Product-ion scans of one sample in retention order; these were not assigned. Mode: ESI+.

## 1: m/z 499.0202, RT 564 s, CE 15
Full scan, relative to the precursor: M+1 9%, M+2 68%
mz | height
:-: | :-:
74.0896 | 326
97.9470 | 318
100.0663 | 348
156.1434 | 481
179.1037 | 481
221.0792 | 947
224.0769 | 348
230.9392 | 326
248.1755 | 873
280.1291 | 414
284.1545 | 377
293.1867 | 459
299.0991 | 363
306.1067 | 326
306.1516 | 533
311.6754 | 318
313.0940 | 718
314.2658 | 348
324.7924 | 496
332.1658 | 400
353.4274 | 555
361.1960 | 392
375.2044 | 437
383.1396 | 466
402.8272 | 570
403.7805 | 511
403.8570 | 999
406.7813 | 459
408.8812 | 333
423.0389 | 340
440.1770 | 377
440.1909 | 595
441.1681 | 592
443.1776 | 458
444.1676 | 466
458.8921 | 637

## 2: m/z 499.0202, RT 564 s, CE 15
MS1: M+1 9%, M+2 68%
mz | height
:-: | :-:
79.0483 | 224
100.0666 | 184
151.1180 | 194
152.0588 | 194
173.9870 | 173
190.0004 | 204
217.1133 | 285
219.1308 | 224
222.1271 | 316
229.1227 | 285
277.7020 | 275
279.0016 | 999
281.1043 | 153
303.1470 | 153
305.1544 | 632
309.2955 | 897
318.1113 | 306
354.9412 | 224
377.2011 | 560
388.1581 | 459
393.1525 | 418
394.1353 | 357
409.0812 | 347
421.6521 | 530
432.8760 | 520
440.1833 | 461
440.1927 | 650
441.1772 | 316
442.1868 | 225
443.1889 | 323
443.1977 | 155
444.1772 | 834
444.1916 | 664
472.7429 | 489
474.3389 | 163
482.9749 | 500

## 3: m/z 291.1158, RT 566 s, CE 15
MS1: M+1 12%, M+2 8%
mz | height
:-: | :-:
62.9851 | 80
65.8952 | 83
72.9348 | 56
82.0603 | 97
84.0757 | 141
87.0380 | 77
97.1099 | 71
100.9970 | 54
103.0430 | 50
107.9113 | 58
110.0632 | 115
117.8996 | 46
121.1248 | 75
125.0991 | 999
126.1042 | 77
142.0823 | 54
147.0018 | 68
147.1055 | 111
163.0048 | 52
182.1028 | 56
187.0276 | 173
189.0453 | 314
191.1013 | 69
202.7811 | 67
207.7611 | 56
223.0139 | 103
225.0814 | 60
230.1231 | 46
240.0855 | 133
249.0983 | 99
262.0227 | 52
266.8664 | 73
267.8050 | 44
284.9191 | 62
285.8580 | 67
291.1154 | 320

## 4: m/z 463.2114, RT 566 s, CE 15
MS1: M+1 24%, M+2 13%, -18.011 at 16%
mz | height
:-: | :-:
78.9771 | 90
111.0720 | 378
127.0649 | 134
137.0882 | 134
138.9412 | 96
165.0820 | 116
178.1088 | 96
187.7833 | 70
189.0466 | 113
209.1118 | 87
211.1014 | 73
218.9173 | 108
238.1253 | 87
266.1149 | 159
266.1243 | 351
270.0863 | 96
278.0628 | 73
304.7654 | 128
351.2801 | 221
378.7059 | 99
387.1143 | 116
394.1341 | 125
399.3169 | 116
404.1415 | 999
405.1370 | 154
405.1471 | 220
405.1656 | 106
406.1429 | 119
406.1635 | 70
406.9082 | 81
411.3334 | 96
443.8565 | 73
445.2044 | 241
451.4366 | 93
463.2101 | 511
463.2180 | 262

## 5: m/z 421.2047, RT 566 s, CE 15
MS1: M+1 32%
mz | height
:-: | :-:
67.0496 | 61
82.0696 | 55
97.0211 | 89
101.9831 | 68
121.0551 | 93
122.0502 | 58
139.0627 | 142
154.1074 | 71
154.1134 | 49
186.1990 | 74
189.0462 | 54
190.0479 | 120
196.0853 | 64
196.1175 | 66
243.0624 | 47
243.1268 | 68
244.2736 | 66
283.0210 | 118
284.8381 | 144
298.0567 | 62
319.1105 | 60
321.1280 | 116
337.1935 | 62
344.0964 | 87
346.1963 | 70
346.7537 | 50
362.1360 | 999
363.1275 | 58
363.1414 | 236
364.1377 | 74
364.1949 | 47
365.1332 | 85
366.1366 | 221
367.1281 | 159
383.2893 | 72
421.2040 | 256

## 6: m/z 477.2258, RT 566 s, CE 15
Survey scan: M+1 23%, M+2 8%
mz | height
:-: | :-:
105.0599 | 52
123.0761 | 75
134.0864 | 79
139.0900 | 52
140.0624 | 107
166.0758 | 178
166.1140 | 91
170.0705 | 121
177.0771 | 79
210.1339 | 69
226.0925 | 61
235.1308 | 105
253.1069 | 54
262.1251 | 103
280.1328 | 157
281.1414 | 65
305.0055 | 63
305.1627 | 71
309.3492 | 95
316.0977 | 89
356.0700 | 59
358.1078 | 61
373.1293 | 63
383.3163 | 73
388.9213 | 87
401.1535 | 135
418.1588 | 999
419.1607 | 115
419.1701 | 145
420.1357 | 65
420.1606 | 216
420.1746 | 75
422.1305 | 184
464.2951 | 65
467.8381 | 105
477.2246 | 433

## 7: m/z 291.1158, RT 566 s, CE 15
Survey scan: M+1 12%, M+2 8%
mz | height
:-: | :-:
84.0751 | 183
86.0547 | 121
93.0622 | 36
105.0637 | 152
109.0780 | 39
111.0750 | 63
115.0137 | 39
125.0422 | 36
125.0987 | 999
126.1011 | 51
142.0289 | 53
149.0120 | 60
149.0515 | 101
156.9485 | 84
166.0745 | 244
171.0344 | 118
171.1003 | 51
174.1128 | 70
187.0251 | 47
187.0318 | 127
189.0381 | 78
189.0423 | 103
190.0416 | 150
214.0392 | 63
234.0218 | 36
235.0818 | 104
236.1185 | 104
249.0712 | 36
258.1015 | 58
266.1544 | 118
275.9585 | 330
291.1140 | 178

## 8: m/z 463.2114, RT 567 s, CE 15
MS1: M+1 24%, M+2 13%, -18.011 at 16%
mz | height
:-: | :-:
86.0544 | 117
107.0773 | 149
110.0996 | 99
111.0766 | 210
123.0372 | 135
143.1096 | 138
149.1233 | 149
153.0808 | 89
154.8270 | 138
160.1054 | 181
165.0912 | 131
192.0898 | 96
193.1181 | 85
222.1315 | 160
231.0492 | 117
233.0291 | 167
238.1279 | 135
239.1222 | 444
266.1208 | 135
296.1061 | 89
311.1228 | 149
344.1228 | 110
345.1172 | 110
358.1371 | 107
387.1340 | 131
403.1838 | 210
404.1267 | 136
404.1423 | 999
404.1555 | 130
404.1707 | 107
405.1485 | 469
405.1786 | 188
406.1537 | 188
408.1036 | 96
428.3722 | 138
463.2137 | 934

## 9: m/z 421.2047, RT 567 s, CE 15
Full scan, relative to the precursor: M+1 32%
mz | height
:-: | :-:
74.0914 | 65
91.0496 | 158
95.0810 | 146
97.0582 | 144
113.0754 | 79
126.9810 | 73
138.0812 | 59
139.0905 | 93
152.0943 | 59
154.1138 | 85
162.9755 | 90
163.0622 | 99
167.0562 | 87
187.0143 | 62
196.1195 | 223
210.0934 | 93
224.1087 | 345
224.1152 | 258
224.1435 | 65
225.0749 | 62
226.1189 | 104
243.0644 | 62
296.1392 | 73
304.1515 | 65
316.8853 | 135
331.8376 | 155
346.1230 | 73
352.3419 | 155
362.1383 | 999
363.1322 | 153
363.1413 | 135
364.1500 | 358
365.1385 | 132
379.3957 | 85
395.3255 | 121
421.2065 | 172

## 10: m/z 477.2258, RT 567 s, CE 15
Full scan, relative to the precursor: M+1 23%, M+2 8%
mz | height
:-: | :-:
124.0771 | 62
138.9425 | 76
148.1006 | 108
150.1171 | 83
151.0632 | 102
161.0824 | 59
177.0800 | 76
180.0875 | 189
189.0483 | 76
194.1039 | 66
206.1044 | 74
209.1055 | 72
216.1226 | 64
224.1153 | 79
230.1394 | 74
280.1328 | 616
281.1322 | 69
281.1396 | 76
300.0691 | 123
330.9375 | 130
331.7356 | 72
340.1044 | 117
358.1040 | 68
361.1582 | 72
372.1527 | 200
388.1686 | 76
400.1450 | 178
400.1559 | 68
418.1561 | 999
418.1982 | 74
419.1601 | 219
420.1385 | 104
420.1523 | 74
421.1570 | 97
464.4898 | 64
477.2288 | 413

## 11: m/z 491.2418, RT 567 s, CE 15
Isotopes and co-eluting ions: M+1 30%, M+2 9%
mz | height
:-: | :-:
66.9213 | 25
70.0736 | 63
106.9828 | 26
121.0575 | 26
121.0937 | 44
137.1661 | 31
149.0875 | 31
152.0973 | 34
163.1000 | 48
177.9660 | 33
191.0934 | 61
206.1301 | 24
218.1214 | 46
219.0823 | 41
219.0887 | 52
220.1178 | 25
230.1426 | 47
236.1133 | 39
276.1403 | 79
289.0109 | 24
294.1482 | 155
324.9622 | 27
350.8516 | 33
373.6534 | 33
374.0725 | 31
386.1727 | 40
414.1600 | 86
415.1638 | 39
431.1492 | 36
431.1947 | 29
432.1723 | 999
433.1770 | 387
434.1736 | 64
434.1901 | 38
443.4914 | 27
491.2440 | 255

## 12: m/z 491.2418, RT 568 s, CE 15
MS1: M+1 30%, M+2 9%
mz | height
:-: | :-:
93.0648 | 22
95.0789 | 51
119.0786 | 50
122.0950 | 24
123.0730 | 21
146.0950 | 33
153.1046 | 32
163.0946 | 21
163.0995 | 25
191.0862 | 22
191.0933 | 36
192.0883 | 20
192.1231 | 20
209.1001 | 22
209.1062 | 20
219.0848 | 26
236.0050 | 31
237.0929 | 41
248.1494 | 28
266.1536 | 64
276.1373 | 33
294.1472 | 249
295.1347 | 30
295.1493 | 48
298.0945 | 20
354.1311 | 22
414.1654 | 60
430.1584 | 46
432.1722 | 999
433.1749 | 402
434.1717 | 94
469.1754 | 21
480.7568 | 24
491.2406 | 386

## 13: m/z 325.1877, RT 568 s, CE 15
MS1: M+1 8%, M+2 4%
mz | height
:-: | :-:
93.0635 | 53
94.0585 | 50
109.0591 | 30
135.0709 | 65
137.0849 | 55
138.0796 | 62
147.1556 | 109
149.0851 | 30
153.0304 | 30
153.0805 | 134
163.0623 | 50
165.1015 | 33
166.0145 | 108
166.0388 | 146
174.1135 | 41
181.0626 | 144
181.1198 | 38
182.0653 | 74
192.1238 | 39
206.1013 | 36
207.8692 | 29
208.0838 | 27
210.0956 | 32
220.1239 | 100
231.9164 | 35
238.1279 | 195
256.1113 | 76
266.1179 | 999
267.0184 | 44
267.1081 | 31
267.1179 | 67
268.1284 | 180
268.3344 | 32
269.1433 | 48
270.1349 | 45
325.1870 | 199

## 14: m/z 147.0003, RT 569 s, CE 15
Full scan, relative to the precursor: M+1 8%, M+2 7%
mz | height
:-: | :-:
99.9819 | 736
103.8753 | 263
115.8602 | 421
116.1263 | 999
122.8773 | 929
135.9740 | 998
142.8421 | 683
144.9275 | 368

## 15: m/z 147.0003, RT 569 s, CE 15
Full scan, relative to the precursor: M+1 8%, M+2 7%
mz | height
:-: | :-:
113.1125 | 313
122.9840 | 549
132.0905 | 999

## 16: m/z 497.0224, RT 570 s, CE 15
mz | height
:-: | :-:
65.9946 | 317
119.8557 | 238
170.0343 | 258
170.1009 | 252
184.1855 | 535
244.2583 | 431
247.1203 | 381
247.2532 | 337
277.9468 | 267
298.3053 | 416
326.1071 | 188
330.9399 | 386
341.6568 | 337
346.9865 | 248
349.3726 | 188
356.8507 | 401
357.7298 | 223
369.0367 | 203
370.7401 | 361
370.8055 | 450
378.6753 | 262
388.1264 | 238
393.4742 | 203
395.9429 | 208
396.7267 | 198
398.4833 | 307
418.1385 | 258
428.4436 | 579
440.1818 | 338
440.1939 | 999
449.9581 | 391
456.0265 | 262
456.1852 | 515
460.4741 | 223
472.9319 | 312
474.8637 | 866

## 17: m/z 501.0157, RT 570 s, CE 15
mz | height
:-: | :-:
67.0499 | 171
70.0600 | 208
125.0891 | 272
129.8380 | 410
148.1024 | 256
164.1008 | 341
176.1338 | 165
187.0327 | 229
190.1477 | 197
218.1033 | 203
236.1581 | 373
277.1733 | 282
278.1631 | 160
282.1606 | 282
296.9054 | 330
299.6839 | 187
305.1619 | 155
306.0994 | 155
335.3806 | 410
342.3197 | 160
378.1697 | 309
402.1724 | 250
416.9134 | 187
424.9422 | 416
431.1271 | 171
431.4377 | 357
441.1796 | 320
441.1911 | 159
441.2043 | 393
442.7202 | 416
443.1928 | 176
444.1767 | 999
444.1881 | 265
445.1754 | 309
446.1816 | 437
450.0033 | 304

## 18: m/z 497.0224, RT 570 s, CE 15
mz | height
:-: | :-:
69.0292 | 164
99.0612 | 166
100.8530 | 148
120.0592 | 359
124.0673 | 164
152.0612 | 222
162.1158 | 518
162.9344 | 185
175.8975 | 148
217.1189 | 361
218.1031 | 193
252.9696 | 462
253.0495 | 222
292.9398 | 259
325.6540 | 250
350.8546 | 444
438.1563 | 231
440.1853 | 934
441.1726 | 268
441.1948 | 231
442.1741 | 453
464.8498 | 240
474.8483 | 999

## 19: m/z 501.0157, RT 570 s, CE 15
mz | height
:-: | :-:
98.0533 | 212
143.0545 | 293
165.1044 | 228
168.0899 | 270
203.0924 | 436
228.8297 | 365
236.1624 | 674
296.0791 | 230
305.1698 | 309
306.1482 | 349
306.1819 | 190
308.1472 | 293
321.4000 | 254
349.1966 | 190
388.1502 | 484
390.1426 | 428
402.1738 | 262
404.1706 | 190
406.6612 | 262
426.1758 | 298
441.1772 | 222
441.1955 | 626
442.1747 | 634
443.1466 | 222
443.1945 | 587
443.9219 | 206
444.1726 | 999
444.1987 | 404
444.8506 | 278
445.1720 | 725
445.1796 | 190
446.1720 | 545
446.1813 | 190
459.2761 | 571
463.2847 | 531
468.0338 | 206

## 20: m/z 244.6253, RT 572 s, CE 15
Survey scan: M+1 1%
mz | height
:-: | :-:
67.0517 | 145
74.0926 | 234
93.0454 | 999
105.9991 | 274
106.9158 | 145
108.9604 | 379
119.0451 | 403
122.9791 | 177
150.0294 | 419
152.1571 | 113
161.8685 | 185
163.1361 | 330
176.0657 | 387
187.0150 | 290
189.0434 | 354
191.0741 | 121
199.8986 | 250
200.1235 | 201
200.8274 | 193
212.0931 | 233
214.2343 | 242
216.8855 | 258
223.9549 | 121
224.0828 | 153
228.2698 | 129
230.0957 | 121
233.8166 | 218
240.0092 | 282
240.8842 | 234

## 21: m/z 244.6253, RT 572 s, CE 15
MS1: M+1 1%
mz | height
:-: | :-:
88.8734 | 290
92.0443 | 319
131.0903 | 198
136.9642 | 233
137.0618 | 241
155.9620 | 164
162.0546 | 233
164.0567 | 129
166.0708 | 129
176.0148 | 224
186.1732 | 172
189.0507 | 999
200.1899 | 663
209.0945 | 207
216.9395 | 155
224.0762 | 207
235.1272 | 560

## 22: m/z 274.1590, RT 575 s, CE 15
mz | height
:-: | :-:
120.0687 | 619
121.0576 | 380
126.0808 | 519
129.0616 | 559
143.1068 | 559
145.0770 | 699
150.1182 | 480
165.0229 | 500
181.0905 | 559
194.1041 | 699
206.1033 | 779
216.0937 | 519
230.0632 | 999
233.1076 | 300
236.1111 | 759
245.1267 | 999
247.9890 | 320
252.1027 | 460
252.9789 | 759
254.1022 | 440

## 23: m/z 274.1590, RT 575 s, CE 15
mz | height
:-: | :-:
77.0332 | 232
95.0787 | 158
103.0474 | 216
105.0631 | 283
119.0614 | 116
126.0801 | 133
127.0134 | 358
134.0871 | 257
147.0004 | 899
155.0805 | 516
165.0678 | 225
178.0710 | 300
187.0293 | 300
190.0642 | 499
196.0661 | 566
198.0985 | 324
199.0249 | 241
215.0955 | 466
252.1058 | 999

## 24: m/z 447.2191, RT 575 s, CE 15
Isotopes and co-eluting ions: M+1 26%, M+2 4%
mz | height
:-: | :-:
78.9813 | 28
97.0940 | 28
109.0898 | 22
112.0690 | 39
120.0784 | 21
121.0920 | 32
123.0369 | 49
125.8695 | 26
137.0856 | 30
137.0891 | 23
164.0949 | 63
165.0787 | 194
166.0758 | 44
167.0873 | 38
195.1652 | 27
222.1329 | 483
223.1334 | 94
240.0519 | 21
242.0696 | 24
249.1374 | 22
249.1453 | 34
250.1411 | 29
251.1295 | 32
268.1316 | 33
268.1364 | 45
338.7996 | 23
376.0316 | 24
379.7523 | 20
387.1670 | 263
387.2077 | 32
388.1495 | 999
388.1700 | 42
389.1508 | 431
390.1512 | 66
391.1517 | 28
447.2177 | 224

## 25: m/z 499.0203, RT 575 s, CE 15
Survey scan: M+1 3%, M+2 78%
mz | height
:-: | :-:
99.0645 | 165
126.0814 | 262
137.0569 | 407
200.1025 | 772
219.1278 | 175
224.0769 | 372
236.1562 | 179
249.2103 | 420
290.0635 | 241
297.3726 | 517
302.0773 | 186
333.0358 | 579
343.1975 | 220
359.4407 | 234
363.1064 | 234
375.1411 | 179
382.8528 | 407
385.1433 | 193
388.1458 | 420
391.2305 | 889
422.2199 | 338
429.6888 | 331
433.4049 | 358
440.1541 | 386
440.1875 | 999
441.1708 | 262
441.1878 | 317
442.0974 | 193
442.1968 | 214
443.1945 | 282
444.1736 | 599
444.1942 | 386
445.0669 | 200
454.6929 | 172
463.4043 | 296
481.2036 | 234

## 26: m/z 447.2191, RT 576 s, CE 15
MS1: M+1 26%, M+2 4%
mz | height
:-: | :-:
69.0654 | 24
95.0408 | 34
97.0940 | 36
109.0333 | 22
112.0709 | 30
135.9787 | 28
136.1016 | 45
137.0871 | 38
164.0932 | 57
165.0796 | 153
205.1298 | 33
222.1275 | 100
222.1329 | 350
223.1360 | 42
249.1421 | 36
268.1377 | 70
304.1454 | 26
332.8571 | 27
345.1329 | 26
360.1177 | 27
363.9289 | 24
387.1649 | 205
388.1505 | 999
389.1540 | 281
390.1464 | 38
390.1618 | 27
447.2180 | 191

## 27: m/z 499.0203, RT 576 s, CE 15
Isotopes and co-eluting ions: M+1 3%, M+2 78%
mz | height
:-: | :-:
111.0590 | 183
138.1181 | 120
147.1058 | 160
168.0866 | 211
175.1027 | 131
177.0286 | 177
178.1122 | 154
183.9842 | 223
196.1111 | 149
222.1478 | 268
240.1207 | 405
248.1540 | 263
263.1565 | 97
265.1373 | 457
293.1344 | 166
297.1019 | 126
306.1516 | 114
327.1147 | 137
336.7288 | 280
350.9781 | 86
373.0658 | 154
385.1477 | 86
421.2818 | 571
440.1869 | 811
441.1752 | 274
443.1827 | 204
444.1714 | 999
463.1385 | 206
472.2467 | 571

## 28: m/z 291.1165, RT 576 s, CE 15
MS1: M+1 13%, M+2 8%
mz | height
:-: | :-:
63.0751 | 235
69.9658 | 188
77.0120 | 334
80.0441 | 175
106.9734 | 158
109.0563 | 116
121.1160 | 120
125.0947 | 218
125.0988 | 999
126.1023 | 214
129.0636 | 171
146.0210 | 137
147.8897 | 120
154.0867 | 120
155.8817 | 334
171.1029 | 180
187.0270 | 347
189.0434 | 531
189.0496 | 522
193.8896 | 295
201.0802 | 295
205.0396 | 180
213.1797 | 116
219.1631 | 141
222.7614 | 205
226.7943 | 146
232.0846 | 137
232.1278 | 210
233.7708 | 265
235.0484 | 133
260.0331 | 175
274.7424 | 175
281.1250 | 120
287.3372 | 124
287.7550 | 193
291.1166 | 531

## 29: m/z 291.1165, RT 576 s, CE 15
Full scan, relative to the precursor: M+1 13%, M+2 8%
mz | height
:-: | :-:
66.9677 | 75
67.0158 | 69
84.0754 | 184
108.0748 | 153
109.0568 | 156
110.0896 | 100
122.0759 | 47
125.0996 | 999
126.1002 | 269
127.0009 | 122
134.0845 | 56
134.9810 | 66
140.9259 | 128
147.0023 | 53
147.1227 | 122
152.0162 | 72
164.8430 | 181
169.0210 | 228
171.0315 | 122
171.1008 | 228
187.0287 | 100
189.0432 | 128
200.1277 | 215
205.0343 | 50
208.1911 | 53
210.1672 | 50
216.0520 | 62
224.0757 | 81
231.0654 | 69
234.0951 | 81
242.1043 | 159
256.1393 | 312
270.3397 | 81
276.1398 | 169
276.1850 | 69
291.1135 | 162

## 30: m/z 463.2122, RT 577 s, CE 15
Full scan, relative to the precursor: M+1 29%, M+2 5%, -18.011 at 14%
mz | height
:-: | :-:
105.0623 | 138
107.9952 | 129
146.9988 | 162
155.0051 | 216
179.0930 | 174
181.0632 | 204
197.9534 | 135
213.8360 | 144
214.0216 | 156
232.2526 | 122
266.1211 | 307
273.3143 | 126
278.0133 | 426
279.8365 | 147
281.8033 | 138
293.8644 | 150
297.0751 | 141
319.3740 | 165
333.9243 | 162
345.2809 | 231
354.0639 | 117
356.0881 | 186
358.7108 | 159
382.4547 | 144
402.1432 | 345
404.1356 | 215
404.1467 | 999
405.1457 | 605
406.1396 | 252
406.1547 | 146
420.0653 | 174
424.9231 | 120
430.3377 | 150
439.4599 | 123
441.0002 | 276
463.2124 | 666

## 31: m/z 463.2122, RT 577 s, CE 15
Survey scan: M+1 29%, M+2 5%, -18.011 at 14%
mz | height
:-: | :-:
73.0613 | 49
75.9371 | 80
93.0646 | 33
111.0743 | 243
140.0240 | 41
144.9237 | 39
179.0702 | 55
180.0889 | 72
189.0446 | 123
193.1199 | 39
193.1312 | 49
194.1009 | 53
195.0965 | 70
207.0547 | 37
210.0990 | 158
216.0608 | 82
223.1366 | 86
231.0460 | 39
234.0253 | 39
253.0444 | 33
263.1543 | 141
265.0654 | 33
266.1141 | 49
301.0891 | 55
326.7912 | 78
359.1459 | 41
387.1331 | 100
404.1434 | 999
405.1389 | 102
405.1458 | 167
406.1404 | 143
407.1415 | 39
436.6949 | 63
439.3338 | 70
463.2064 | 529
463.2182 | 159

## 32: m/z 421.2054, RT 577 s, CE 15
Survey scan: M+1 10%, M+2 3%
mz | height
:-: | :-:
93.0632 | 48
97.0598 | 154
110.0502 | 60
112.0665 | 42
135.0326 | 33
136.0352 | 81
154.1121 | 58
155.1139 | 37
159.0644 | 77
167.0561 | 44
170.0165 | 37
174.0648 | 135
177.0251 | 58
178.0484 | 96
190.0452 | 50
196.1217 | 114
196.1567 | 64
219.1113 | 48
221.1087 | 43
225.1126 | 48
243.7667 | 69
283.0689 | 60
311.1755 | 35
332.6693 | 39
333.1237 | 60
344.1256 | 48
362.1354 | 999
362.3496 | 42
363.1357 | 170
364.1922 | 162
369.1434 | 100
378.3358 | 100
384.0446 | 175
403.4416 | 37
412.9091 | 81
421.2065 | 114

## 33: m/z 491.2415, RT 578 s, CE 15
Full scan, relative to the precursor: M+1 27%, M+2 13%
mz | height
:-: | :-:
80.9772 | 21
112.0059 | 28
121.0908 | 26
131.8449 | 23
149.0883 | 26
162.1164 | 37
162.1212 | 30
163.1008 | 27
164.0950 | 30
184.1058 | 30
191.0940 | 24
208.1176 | 36
220.1552 | 32
237.0931 | 25
238.1284 | 33
266.1532 | 41
267.9946 | 24
276.1376 | 38
282.8117 | 39
294.1465 | 153
294.1527 | 82
295.1513 | 27
333.2373 | 26
360.4003 | 21
386.1695 | 65
387.1687 | 30
414.1634 | 72
415.1699 | 53
431.1622 | 22
432.1733 | 999
433.1710 | 135
433.1806 | 140
434.1740 | 36
435.1719 | 23
454.4550 | 33
491.2419 | 365

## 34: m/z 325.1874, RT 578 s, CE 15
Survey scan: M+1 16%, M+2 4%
mz | height
:-: | :-:
77.0344 | 41
86.0557 | 109
91.0475 | 28
107.0780 | 94
111.0740 | 37
112.0656 | 40
125.0718 | 30
134.0850 | 94
136.1014 | 64
140.0254 | 70
146.0838 | 60
147.0212 | 43
150.1191 | 75
153.0809 | 115
161.1040 | 77
184.8085 | 38
188.0353 | 35
188.0407 | 34
193.1339 | 79
209.0670 | 47
213.0683 | 98
218.1060 | 68
224.0776 | 30
239.1345 | 62
244.1593 | 36
257.0854 | 41
257.1090 | 34
266.1193 | 999
267.1164 | 86
267.1258 | 156
268.0998 | 32
268.1270 | 47
269.1334 | 41
272.0135 | 36
325.1856 | 268
325.1907 | 558

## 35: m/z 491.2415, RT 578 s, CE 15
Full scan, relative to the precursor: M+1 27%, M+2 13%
mz | height
:-: | :-:
91.0483 | 26
135.1077 | 20
153.1046 | 29
163.1003 | 50
191.0913 | 33
248.1469 | 32
266.1552 | 53
276.1350 | 34
294.1479 | 111
295.1504 | 33
296.1581 | 45
306.2794 | 20
312.1590 | 24
386.1754 | 89
387.1710 | 24
388.1460 | 29
414.1667 | 57
431.1562 | 32
432.1708 | 999
433.1739 | 181
434.1732 | 66
491.2370 | 184
491.2462 | 183

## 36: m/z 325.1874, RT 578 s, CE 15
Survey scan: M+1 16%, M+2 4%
mz | height
:-: | :-:
95.0437 | 35
121.0551 | 42
128.0610 | 117
128.9591 | 112
135.0708 | 50
137.0851 | 93
144.0561 | 40
147.0025 | 143
149.0872 | 77
150.0790 | 43
153.0315 | 42
153.0791 | 57
154.0405 | 53
154.0748 | 128
157.1210 | 42
160.0994 | 146
168.0894 | 159
181.0617 | 64
182.0733 | 196
184.1995 | 55
189.8766 | 273
206.0992 | 99
208.1172 | 159
210.1304 | 79
218.1290 | 66
222.1236 | 42
238.1301 | 49
238.1554 | 40
264.1644 | 60
265.7881 | 44
266.0946 | 93
266.1205 | 999
267.1227 | 267
268.0688 | 179
269.1337 | 49
325.1888 | 615

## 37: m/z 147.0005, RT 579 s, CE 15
mz | height
:-: | :-:
69.0481 | 250
69.9822 | 245
71.9516 | 779
72.0838 | 220
132.0868 | 573
141.9795 | 999
143.1068 | 220
145.0679 | 602

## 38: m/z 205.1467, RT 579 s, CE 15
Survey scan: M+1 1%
mz | height
:-: | :-:
79.0478 | 418
101.8970 | 790
118.0584 | 349
143.1045 | 999
159.9465 | 465
187.9211 | 511
188.0919 | 462

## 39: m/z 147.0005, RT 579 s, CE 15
mz | height
:-: | :-:
74.0624 | 999
140.8258 | 749

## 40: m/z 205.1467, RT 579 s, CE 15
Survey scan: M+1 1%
mz | height
:-: | :-:
74.0912 | 337
81.0629 | 246
105.0776 | 818
108.0703 | 257
111.0758 | 324
132.0648 | 311
133.0892 | 337
133.9799 | 791
136.0301 | 402
143.1069 | 389
144.0646 | 285
147.0924 | 256
148.0669 | 415
164.0591 | 999
165.0679 | 363
172.0390 | 843
178.1096 | 558

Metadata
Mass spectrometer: Waters SYNAPT G2-S
